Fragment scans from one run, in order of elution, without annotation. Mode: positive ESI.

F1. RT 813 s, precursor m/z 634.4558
<peak_mz>121.066 133.087 147.082 165.093 177.114 184.074 209.119 247.207 291.234 383.713</peak_mz>
<i>21 100 15 16 20 56 9 38 78 7</i>

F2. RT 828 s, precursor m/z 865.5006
<peak_mz>463.290 464.214 481.297 509.300 510.344 527.267 847.570</peak_mz>
<i>43 3 3 100 4 6 3</i>

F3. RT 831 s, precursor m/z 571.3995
<peak_mz>199.162 203.103 272.319 415.733 449.513 513.315 543.541 553.704 554.425 556.563</peak_mz>
<i>13 30 14 14 20 20 15 33 100 20</i>

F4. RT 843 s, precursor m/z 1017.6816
<peak_mz>509.380 658.986 679.058 927.632 932.451 935.581 957.461 959.473 960.685 995.485</peak_mz>
<i>65 74 69 38 85 92 80 67 83 100</i>

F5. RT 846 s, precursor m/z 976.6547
<peak_mz>457.201 569.269 621.463 623.068 677.676 678.700 679.416 734.885 735.599 891.414</peak_mz>
<i>19 18 8 100 10 21 23 12 8 6</i>

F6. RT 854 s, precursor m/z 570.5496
<peak_mz>135.074 137.136 149.147 225.240 254.259 272.261 328.404 371.265 514.612 553.262</peak_mz>
<i>7 6 10 39 20 100 16 11 6 37</i>

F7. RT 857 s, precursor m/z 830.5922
<peak_mz>524.621 570.525 571.666 645.514 731.490 732.421 743.522 762.787 771.615 772.453</peak_mz>
<i>28 48 49 100 24 27 29 30 23 22</i>

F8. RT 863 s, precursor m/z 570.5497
<peak_mz>135.114 149.106 153.165 225.281 254.319 272.306 328.351 371.332 496.821 553.619</peak_mz>
<i>9 4 4 27 15 100 16 10 7 12</i>

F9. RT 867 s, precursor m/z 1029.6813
<peak_mz>723.214 792.515 798.759 867.352 947.582 961.975 969.851 997.788 1011.768 1012.472</peak_mz>
<i>29 24 24 36 100 25 79 38 29 54</i>

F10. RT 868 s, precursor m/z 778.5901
<peak_mz>184.074 184.099 185.078 186.079</peak_mz>
<i>100 2 23 10</i>

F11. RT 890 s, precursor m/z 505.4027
<peak_mz>329.361 370.893 407.343 445.309 447.242 469.664 487.415 488.390 495.967 496.842</peak_mz>
<i>27 24 18 25 18 20 44 100 47 27</i>

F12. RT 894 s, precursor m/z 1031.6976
<peak_mz>869.867 902.361 913.485 949.390 969.780 971.471 973.863 978.904 1014.122 1031.700</peak_mz>
<i>42 38 73 70 34 100 58 41 52 33</i>

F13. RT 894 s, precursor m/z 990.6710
<peak_mz>471.226 527.300 563.294 583.376 635.712 637.145 692.216 693.185 695.462 749.224</peak_mz>
<i>36 17 7 28 14 100 20 54 8 29</i>

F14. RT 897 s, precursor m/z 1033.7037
<peak_mz>405.765 466.975 805.601 890.538 935.415 949.521 951.689 970.634 973.615 1016.791</peak_mz>
<i>22 39 29 29 42 31 28 22 36 100</i>

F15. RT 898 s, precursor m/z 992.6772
<peak_mz>472.277 528.426 584.388 585.351 637.090 638.178 639.210 693.717 694.574 695.404</peak_mz>
<i>34 23 32 25 52 100 73 36 51 40</i>

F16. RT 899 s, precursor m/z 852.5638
<peak_mz>184.074 286.992 305.002 307.295 330.258 348.244 370.448 509.209 765.459 799.305</peak_mz>
<i>40 100 11 8 7 6 7 9 26 7</i>

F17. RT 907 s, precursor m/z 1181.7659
<peak_mz>588.986 639.657 880.531 903.636 925.314 1041.292 1087.503 1095.582 1121.051 1162.801</peak_mz>
<i>25 36 36 100 29 34 26 29 28 28</i>

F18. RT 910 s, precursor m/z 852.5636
<peak_mz>184.074 286.991 365.710 521.375 522.591 550.268 580.395 614.374 718.648 788.875</peak_mz>
<i>100 21 5 5 5 5 5 5 7 5</i>

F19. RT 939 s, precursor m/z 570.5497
<peak_mz>123.036 135.074 137.086 149.079 158.141 225.173 254.260 272.280 328.271 496.471</peak_mz>
<i>5 11 5 8 5 55 22 100 13 13</i>

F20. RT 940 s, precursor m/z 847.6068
<peak_mz>459.315 507.352 509.393 517.338 603.747 662.732 760.110 765.488 779.703 829.715</peak_mz>
<i>77 62 100 36 41 49 34 44 28 79</i>

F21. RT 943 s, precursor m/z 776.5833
<peak_mz>184.030 504.390 522.354 593.543 717.502 758.628</peak_mz>
<i>36 48 100 2 11 8</i>

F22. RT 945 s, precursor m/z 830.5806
<peak_mz>570.668 571.695 645.559 743.618 744.732 748.539 770.832 771.796 812.548 813.582</peak_mz>
<i>32 13 24 100 19 13 14 14 16 19</i>

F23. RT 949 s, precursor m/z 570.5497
<peak_mz>121.120 123.136 135.059 149.087 151.077 225.143 254.309 272.251 328.299 496.508</peak_mz>
<i>5 7 10 7 5 56 21 100 14 12</i>

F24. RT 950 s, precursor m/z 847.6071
<peak_mz>221.980 283.028 283.983 284.951 461.312 507.256 648.434 788.470 789.573 829.767</peak_mz>
<i>22 61 29 23 24 23 19 22 100 65</i>

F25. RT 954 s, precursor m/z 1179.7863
<peak_mz>547.428 821.672 874.709 877.611 880.263 901.459 1119.682 1121.695 1123.771 1162.141</peak_mz>
<i>36 29 100 83 29 36 55 31 33 40</i>

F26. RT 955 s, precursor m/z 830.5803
<peak_mz>524.756 570.567 571.651 743.554 744.515 748.696 756.147 771.660 772.604 812.691</peak_mz>
<i>9 13 9 100 10 7 8 31 85 22</i>

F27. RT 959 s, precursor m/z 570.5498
<peak_mz>121.131 123.065 135.054 149.141 225.164 254.239 271.269 272.271 328.288 553.215</peak_mz>
<i>4 6 6 7 47 19 5 100 12 4</i>

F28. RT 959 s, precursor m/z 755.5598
<peak_mz>97.102 184.074 185.078 225.222 254.287 272.297 299.259 346.336 359.331 570.550</peak_mz>
<i>3 82 12 6 3 8 6 5 5 100</i>

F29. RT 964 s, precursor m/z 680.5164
<peak_mz>184.074 185.078 186.079</peak_mz>
<i>100 29 13</i>

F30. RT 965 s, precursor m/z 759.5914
<peak_mz>572.607 574.694 618.605 642.554 697.709 699.843 701.551 709.659 716.511 741.764</peak_mz>
<i>3 3 11 3 2 3 100 2 12 2</i>

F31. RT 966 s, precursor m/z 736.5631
<peak_mz>340.297 341.259 480.286 595.409 596.026 677.242 678.538 718.485 719.561</peak_mz>
<i>4 2 2 100 3 4 17 13 3</i>

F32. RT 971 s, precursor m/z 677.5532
<peak_mz>184.074 184.097 185.078 186.079</peak_mz>
<i>100 2 27 13</i>

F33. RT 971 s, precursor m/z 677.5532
<peak_mz>184.070 185.084 186.154 659.717</peak_mz>
<i>100 26 16 11</i>

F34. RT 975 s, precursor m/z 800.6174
<peak_mz>146.982 184.075 460.252 461.258 513.238 595.475 617.456 712.492 713.492 741.448</peak_mz>
<i>52 12 5 6 3 23 100 13 17 17</i>

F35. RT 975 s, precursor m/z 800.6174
<peak_mz>231.054 459.340 460.324 461.250 570.722 617.467 712.526 713.563 740.597 741.510</peak_mz>
<i>2 4 4 5 3 14 10 8 8 100</i>

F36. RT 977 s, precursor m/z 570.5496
<peak_mz>121.088 135.108 137.096 149.140 225.220 254.313 271.267 272.316 328.356 496.654</peak_mz>
<i>7 11 5 6 44 24 7 100 13 10</i>

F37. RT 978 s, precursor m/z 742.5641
<peak_mz>184.044 463.280 535.306 570.631 601.365 618.563 683.540 705.402 721.627 724.534</peak_mz>
<i>100 5 7 15 5 45 76 6 7 8</i>

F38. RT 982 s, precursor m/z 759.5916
<peak_mz>419.318 433.375 447.250 502.731 618.482 699.793 700.627 701.580 716.619 741.604</peak_mz>
<i>31 45 53 30 38 40 100 98 83 63</i>

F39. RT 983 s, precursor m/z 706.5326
<peak_mz>184.046 184.074 185.078 186.079</peak_mz>
<i>2 100 27 12</i>

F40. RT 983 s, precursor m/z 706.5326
<peak_mz>184.054 185.081 186.053</peak_mz>
<i>100 28 11</i>

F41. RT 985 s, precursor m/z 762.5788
<peak_mz>114.997 184.074 200.801 213.846 276.264 476.315 550.214 550.329 595.971 715.763</peak_mz>
<i>4 100 5 7 5 7 5 5 4 5</i>

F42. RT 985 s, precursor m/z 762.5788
<peak_mz>184.065 476.429 522.495 550.409 563.698 577.639 621.511 704.495 744.528 745.335</peak_mz>
<i>31 11 11 37 13 24 100 53 18 12</i>

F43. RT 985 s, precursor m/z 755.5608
<peak_mz>184.051 184.074 185.078 570.550 755.558</peak_mz>
<i>3 100 17 20 2</i>

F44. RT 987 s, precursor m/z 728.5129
<peak_mz>146.982 147.986 148.987 184.074 522.462 523.465 544.444 545.447 669.440 728.510</peak_mz>
<i>100 13 10 75 12 37 16 48 26 18</i>

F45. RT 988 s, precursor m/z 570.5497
<peak_mz>121.105 135.131 137.130 158.166 225.247 253.288 371.241 514.652 552.607 553.574</peak_mz>
<i>6 17 13 5 100 5 9 5 10 24</i>

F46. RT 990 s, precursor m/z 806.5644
<peak_mz>184.044 185.070 186.074 723.492 724.603</peak_mz>
<i>100 20 5 3 28</i>

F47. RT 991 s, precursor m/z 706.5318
<peak_mz>184.050 184.074 185.078 186.079</peak_mz>
<i>2 100 27 12</i>

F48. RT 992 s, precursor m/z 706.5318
<peak_mz>184.047 185.034 186.040</peak_mz>
<i>100 31 13</i>

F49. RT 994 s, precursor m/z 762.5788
<peak_mz>95.086 184.074 204.105 337.276 550.333 579.491 586.684 587.796 615.923 621.492</peak_mz>
<i>4 100 4 7 4 4 3 4 3 12</i>

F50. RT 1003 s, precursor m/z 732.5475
<peak_mz>184.022 185.008 186.028</peak_mz>
<i>100 28 11</i>

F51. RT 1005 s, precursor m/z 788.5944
<peak_mz>577.680 603.636 610.678 647.602 728.717 729.640 730.633 765.212 770.632 771.633</peak_mz>
<i>23 76 11 58 15 28 100 15 10 14</i>

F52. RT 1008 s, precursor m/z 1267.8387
<peak_mz>752.803 896.254 901.661 932.989 933.854 1041.621 1097.847 1152.802 1209.380 1210.201</peak_mz>
<i>39 30 32 25 51 73 100 27 42 26</i>

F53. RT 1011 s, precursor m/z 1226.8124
<peak_mz>931.754 985.491 1040.023 1041.530 1096.046 1096.991 1097.687 1152.360 1153.565 1154.377</peak_mz>
<i>5 5 2 32 2 19 48 8 100 3</i>

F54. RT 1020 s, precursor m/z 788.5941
<peak_mz>184.166 589.630 603.638 647.569 706.614 712.531 729.631 730.633 745.573 770.788</peak_mz>
<i>32 7 56 29 18 6 19 100 8 14</i>

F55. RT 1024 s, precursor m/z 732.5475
<peak_mz>184.003 185.033 186.012</peak_mz>
<i>100 29 11</i>

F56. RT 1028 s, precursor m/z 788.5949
<peak_mz>184.016 603.497 616.611 647.566 730.478 770.458</peak_mz>
<i>7 100 2 20 52 3</i>

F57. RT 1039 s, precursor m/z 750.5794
<peak_mz>184.100 392.674 443.336 497.040 565.685 609.598 652.523 691.619 692.611 732.809</peak_mz>
<i>27 5 7 12 18 77 4 12 100 7</i>

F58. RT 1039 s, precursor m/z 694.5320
<peak_mz>184.074 185.078 186.079</peak_mz>
<i>100 27 14</i>

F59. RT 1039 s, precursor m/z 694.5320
<peak_mz>184.051 185.034 186.026</peak_mz>
<i>100 32 13</i>

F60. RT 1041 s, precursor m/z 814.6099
<peak_mz>146.982 184.074 341.309 404.189 432.517 563.451 609.487 629.545 631.472 652.407</peak_mz>
<i>18 100 4 4 4 4 9 7 32 6</i>

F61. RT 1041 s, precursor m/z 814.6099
<peak_mz>184.082 627.631 628.792 629.616 631.493 673.466 754.531 755.480 756.579 796.651</peak_mz>
<i>13 13 16 78 14 8 6 100 52 8</i>

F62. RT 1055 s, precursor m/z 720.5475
<peak_mz>184.074 185.078 186.079 720.546</peak_mz>
<i>100 23 10 12</i>

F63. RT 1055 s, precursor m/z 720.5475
<peak_mz>184.014 184.983 185.998 596.604</peak_mz>
<i>100 26 12 4</i>

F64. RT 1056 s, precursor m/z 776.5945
<peak_mz>184.085 550.485 577.600 591.605 593.390 603.657 635.572 717.521 718.657 733.579</peak_mz>
<i>23 5 100 54 5 16 12 26 55 5</i>

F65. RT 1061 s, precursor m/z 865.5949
<peak_mz>592.636 679.495 680.560 681.599 736.890 778.603 780.563 783.673 847.775 848.860</peak_mz>
<i>3 11 100 4 3 6 11 3 11 5</i>

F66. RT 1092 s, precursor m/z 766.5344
<peak_mz>146.982 184.074 339.291 340.295 341.297 561.490 583.472 625.513 707.465 766.540</peak_mz>
<i>100 77 4 6 3 41 79 16 24 9</i>

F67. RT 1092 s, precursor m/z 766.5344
<peak_mz>184.038 583.534 623.595 624.597 625.562 707.712</peak_mz>
<i>3 12 3 10 34 100</i>

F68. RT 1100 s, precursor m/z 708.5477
<peak_mz>184.044 185.039 186.036</peak_mz>
<i>100 29 11</i>

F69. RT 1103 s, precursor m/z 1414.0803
<peak_mz>705.598 706.558 707.548 708.558 720.567 721.562 722.571 890.668 891.657 1355.062</peak_mz>
<i>3 65 100 54 8 13 7 6 5 6</i>

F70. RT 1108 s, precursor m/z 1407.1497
<peak_mz>685.637 686.704 702.156 703.563 704.627 717.667 718.661 886.578 887.687</peak_mz>
<i>4 3 3 100 87 4 4 77 72</i>

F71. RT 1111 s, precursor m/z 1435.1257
<peak_mz>685.546 702.919 703.606 717.682 728.479 732.548 733.161 746.646 915.001 915.667</peak_mz>
<i>2 7 59 4 3 89 3 10 21 100</i>

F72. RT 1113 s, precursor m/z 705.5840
<peak_mz>184.074 185.078 186.079</peak_mz>
<i>100 28 13</i>

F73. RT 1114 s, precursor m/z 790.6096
<peak_mz>183.982 262.240 604.907 605.559 610.599 612.623 628.628 649.525 731.694 732.573</peak_mz>
<i>58 11 6 30 20 5 7 100 4 53</i>

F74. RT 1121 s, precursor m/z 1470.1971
<peak_mz>720.733 732.553 733.676 736.742 738.611 746.571 752.582 914.359 915.576 916.413</peak_mz>
<i>2 80 3 2 65 9 3 2 100 4</i>

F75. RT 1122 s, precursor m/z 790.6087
<peak_mz>184.041 524.441 605.057 605.726 649.605 732.107 732.757</peak_mz>
<i>93 15 4 19 31 9 100</i>

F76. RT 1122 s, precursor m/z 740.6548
<peak_mz>184.050 184.074 185.078 186.079</peak_mz>
<i>2 100 23 11</i>

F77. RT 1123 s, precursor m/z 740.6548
<peak_mz>184.032 185.049 186.038 599.504 722.791</peak_mz>
<i>100 29 12 13 17</i>

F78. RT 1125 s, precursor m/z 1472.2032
<peak_mz>732.585 733.616 734.652 738.805 739.746 740.753 747.771 915.678 916.732 917.694</peak_mz>
<i>64 85 45 31 58 34 10 46 100 64</i>

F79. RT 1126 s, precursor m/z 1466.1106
<peak_mz>732.640 733.606 734.640 746.609 747.657 748.747 915.731 916.698 917.781 1407.283</peak_mz>
<i>65 100 48 6 14 8 4 5 4 5</i>

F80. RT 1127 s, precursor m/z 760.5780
<peak_mz>184.090 185.066 186.076 577.662 700.843 701.652 702.258</peak_mz>
<i>73 15 5 3 8 100 5</i>

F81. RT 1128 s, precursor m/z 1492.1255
<peak_mz>732.599 733.611 734.602 747.736 748.668 758.621 759.638 760.627 773.668 1433.216</peak_mz>
<i>60 87 47 11 8 56 100 62 11 9</i>

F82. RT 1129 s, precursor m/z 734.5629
<peak_mz>184.058 185.059 186.057 350.303 482.361</peak_mz>
<i>100 28 12 3 4</i>

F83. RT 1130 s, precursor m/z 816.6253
<peak_mz>184.088 630.661 631.601 675.655 718.649 756.837 757.727 758.631</peak_mz>
<i>2 4 18 13 3 3 5 100</i>

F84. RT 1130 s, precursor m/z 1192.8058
<peak_mz>841.739 989.710 1006.099 1007.484 1045.807 1063.417 1101.868 1119.214 1119.924 1157.942</peak_mz>
<i>27 25 20 100 51 91 28 47 46 24</i>

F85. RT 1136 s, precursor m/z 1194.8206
<peak_mz>563.330 619.378 675.442 729.203 731.498 785.170 787.567 840.976 897.243 899.617</peak_mz>
<i>23 26 46 72 63 88 12 100 45 12</i>

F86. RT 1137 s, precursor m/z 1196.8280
<peak_mz>219.175 563.230 564.233 565.236 619.292 620.296 676.359 677.361 732.421 733.424</peak_mz>
<i>61 68 100 41 36 65 72 44 75 54</i>

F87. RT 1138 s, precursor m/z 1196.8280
<peak_mz>676.412 729.176 730.217 731.345 732.455 785.197 786.286 841.294 842.299 898.500</peak_mz>
<i>43 52 64 52 64 69 100 54 92 42</i>

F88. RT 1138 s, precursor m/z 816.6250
<peak_mz>184.023 476.376 631.678 674.957 675.714 755.958 756.612 757.759 758.640 773.726</peak_mz>
<i>8 3 29 3 10 4 9 12 100 3</i>

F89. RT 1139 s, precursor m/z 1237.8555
<peak_mz>655.355 841.655 900.774 977.828 1149.015 1182.048 1194.778</peak_mz>
<i>4 100 90 46 53 30 13</i>

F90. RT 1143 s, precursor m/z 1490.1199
<peak_mz>732.620 733.619 746.696 747.611 758.594 759.629 772.632 773.608 942.656 1432.132</peak_mz>
<i>89 71 11 10 100 86 17 8 7 9</i>

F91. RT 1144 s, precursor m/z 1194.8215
<peak_mz>563.297 619.349 675.457 729.268 731.507 784.640 785.472 840.234 841.323 897.432</peak_mz>
<i>29 40 64 99 88 74 82 38 100 37</i>

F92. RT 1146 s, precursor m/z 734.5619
<peak_mz>184.081 185.112 186.137</peak_mz>
<i>100 28 12</i>

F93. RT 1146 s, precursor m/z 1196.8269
<peak_mz>676.444 729.202 730.311 731.430 732.520 785.303 786.584 841.239 842.436 898.359</peak_mz>
<i>47 51 74 65 65 72 100 90 97 49</i>

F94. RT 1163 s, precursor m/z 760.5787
<peak_mz>184.074 185.078 186.079</peak_mz>
<i>100 21 7</i>

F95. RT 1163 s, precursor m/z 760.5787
<peak_mz>184.062 185.069 186.051 413.292 478.285 506.435 717.526 760.584</peak_mz>
<i>100 21 7 2 5 5 3 21</i>

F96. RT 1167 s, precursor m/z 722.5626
<peak_mz>184.074 184.099 185.078 186.079 722.561</peak_mz>
<i>100 2 26 11 9</i>

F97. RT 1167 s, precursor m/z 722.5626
<peak_mz>184.020 185.048 186.011 598.551 705.423</peak_mz>
<i>100 30 14 14 3</i>

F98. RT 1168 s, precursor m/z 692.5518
<peak_mz>184.074 185.078 186.079 692.556</peak_mz>
<i>100 23 12 9</i>

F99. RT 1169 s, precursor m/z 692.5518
<peak_mz>184.018 185.013 186.031 451.323 452.313</peak_mz>
<i>100 31 12 4 4</i>

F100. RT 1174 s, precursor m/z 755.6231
<peak_mz>184.015 185.007 186.029 572.444 695.457 696.453</peak_mz>
<i>100 24 9 3 7 15</i>

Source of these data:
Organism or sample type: Homo sapiens
Instrument: LTQ Orbitrap Velos
Study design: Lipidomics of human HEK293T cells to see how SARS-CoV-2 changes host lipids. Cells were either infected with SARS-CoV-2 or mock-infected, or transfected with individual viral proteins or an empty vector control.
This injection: time: 48 h; treatment: viral protein orf6 plasmid; strain: HEK293T; material: cells
Data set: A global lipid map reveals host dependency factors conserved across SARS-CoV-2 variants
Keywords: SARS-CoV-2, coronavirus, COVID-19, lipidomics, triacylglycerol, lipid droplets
